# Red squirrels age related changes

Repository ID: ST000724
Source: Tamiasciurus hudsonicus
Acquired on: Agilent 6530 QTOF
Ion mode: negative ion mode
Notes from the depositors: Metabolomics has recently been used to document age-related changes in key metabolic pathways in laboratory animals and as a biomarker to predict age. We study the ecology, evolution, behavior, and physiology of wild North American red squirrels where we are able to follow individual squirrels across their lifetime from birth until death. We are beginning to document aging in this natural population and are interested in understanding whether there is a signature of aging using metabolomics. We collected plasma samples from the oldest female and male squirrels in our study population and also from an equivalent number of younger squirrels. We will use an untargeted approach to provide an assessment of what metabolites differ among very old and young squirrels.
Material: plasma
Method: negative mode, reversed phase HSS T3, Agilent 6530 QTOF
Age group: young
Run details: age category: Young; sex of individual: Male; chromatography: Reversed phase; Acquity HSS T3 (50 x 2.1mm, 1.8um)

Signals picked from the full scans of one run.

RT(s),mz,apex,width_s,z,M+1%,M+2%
1322,119.908,2.5e3,12,-,-,-
1322,957.596,2.3e3,3,1,53,-
1322,379.267,1.9e3,6,-,-,-
1322,134.865,1.8e3,4,-,-,-
1322,466.296,1.8e3,4,1,47,-
1322,159.947,1.4e3,13,-,-,-
1322,165.895,1.3e3,16,-,-,-
1322,718.284,1.3e3,3,-,-,-
1322,714.263,1.2e3,4,1,34,44
1322,393.284,1.1e3,5,-,-,-
1322,114.934,1.1e3,6,-,-,-
1322,792.292,1.0e3,3,-,-,-
1323,594.304,5.6e3,4,1,51,16
1323,381.260,4.4e3,6,1,22,-
1323,674.275,3.0e3,4,1,38,17
1323,660.261,2.8e3,4,1,37,-
1323,646.290,2.8e3,4,1,42,45
1323,145.926,2.1e3,37,-,-,-
1323,591.349,2.0e3,5,-,-,-
1323,598.249,1.7e3,3,-,-,-
1323,584.276,1.6e3,3,-,-,-
1323,662.291,1.5e3,4,-,-,-
1323,132.936,1.4e3,4,-,-,-
1323,576.204,1.4e3,3,1,48,-
1323,207.051,1.1e3,25,-,-,-
1323,142.930,1.1e3,6,-,-,-
1323,121.905,1.1e3,12,-,-,-
1323,163.897,3.3e3,12,-,-,-
1323,309.174,3.1e3,13,-,-,-
1323,602.304,3.0e3,3,1,42,43
1323,724.301,2.4e3,5,1,34,-
1323,438.263,1.8e3,3,-,-,-
1323,981.597,1.3e3,3,1,61,-
1323,534.239,1.1e3,4,-,-,-
1324,460.365,3.7e3,3,1,37,-
1324,450.335,2.6e3,3,-,-,-
1324,498.321,2.3e3,3,1,41,-
1324,146.925,1.8e3,14,-,-,-
1324,452.332,1.2e3,3,-,-,-
1324,118.927,1.1e3,48,-,-,-
